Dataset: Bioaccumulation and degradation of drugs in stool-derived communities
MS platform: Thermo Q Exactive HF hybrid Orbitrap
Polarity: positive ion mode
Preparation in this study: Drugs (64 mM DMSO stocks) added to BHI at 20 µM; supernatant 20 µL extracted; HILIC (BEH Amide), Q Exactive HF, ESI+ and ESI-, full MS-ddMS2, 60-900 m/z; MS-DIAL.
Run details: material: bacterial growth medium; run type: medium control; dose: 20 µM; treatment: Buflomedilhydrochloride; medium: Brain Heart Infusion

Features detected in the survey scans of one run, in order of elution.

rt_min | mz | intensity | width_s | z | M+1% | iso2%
0.46 | 358.176 | 5.4e5 | 4 | - | - | -
0.46 | 334.155 | 3.6e5 | 2 | - | - | -
0.46 | 92.037 | 3.4e5 | 12 | - | - | -
0.46 | 122.097 | 4.3e6 | 4 | 1 | 10 | -
0.46 | 188.093 | 2.8e6 | 3 | 1 | 9 | -
0.46 | 220.144 | 2.6e6 | 3 | 1 | 13 | -
0.46 | 124.076 | 2.1e6 | 4 | - | - | -
0.46 | 188.074 | 1.7e6 | 7 | - | - | -
0.46 | 385.926 | 1.7e6 | 4 | - | - | -
0.46 | 151.087 | 1.5e6 | 9 | - | - | -
0.46 | 61.040 | 1.5e6 | 8 | - | - | -
0.46 | 286.155 | 7.0e5 | 3 | - | - | -
0.46 | 268.051 | 5.8e5 | 2 | - | - | -
0.46 | 338.342 | 5.5e5 | 6 | - | - | -
0.46 | 427.062 | 5.3e5 | 2 | - | - | -
0.46 | 380.110 | 3.2e5 | 3 | - | - | -
0.47 | 281.022 | 3.1e6 | 5 | 1 | 12 | 16
0.47 | 128.071 | 2.5e6 | 8 | - | - | -
0.47 | 166.086 | 2.2e6 | 15 | 1 | 13 | -
0.47 | 192.102 | 9.2e5 | 7 | - | - | -
0.47 | 130.086 | 8.7e5 | 9 | - | - | -
0.47 | 198.124 | 6.9e5 | 7 | - | - | -
0.47 | 360.023 | 5.8e5 | 3 | - | - | -
0.47 | 410.171 | 3.9e5 | 7 | - | - | -
0.47 | 123.055 | 3.8e5 | 7 | - | - | -
0.47 | 325.125 | 3.2e5 | 3 | - | - | -
0.47 | 362.020 | 3.2e5 | 2 | - | - | -
0.48 | 239.995 | 2.9e6 | 5 | 1 | 10 | 10
0.48 | 326.080 | 2.1e6 | 6 | 1 | 12 | -
0.48 | 233.103 | 1.6e6 | 6 | - | - | -
0.48 | 138.055 | 1.6e6 | 7 | - | - | -
0.48 | 201.991 | 1.1e6 | 5 | - | - | -
0.48 | 171.149 | 1.0e6 | 14 | - | - | -
0.48 | 64.016 | 4.5e5 | 6 | - | - | -
0.48 | 218.154 | 4.4e5 | 13 | - | - | -
0.48 | 202.123 | 4.3e5 | 13 | - | - | -
0.48 | 367.106 | 3.9e5 | 6 | - | - | -
0.48 | 100.112 | 3.9e5 | 8 | - | - | -
0.48 | 147.092 | 3.5e5 | 6 | - | - | -
0.48 | 212.100 | 3.2e5 | 2 | - | - | -
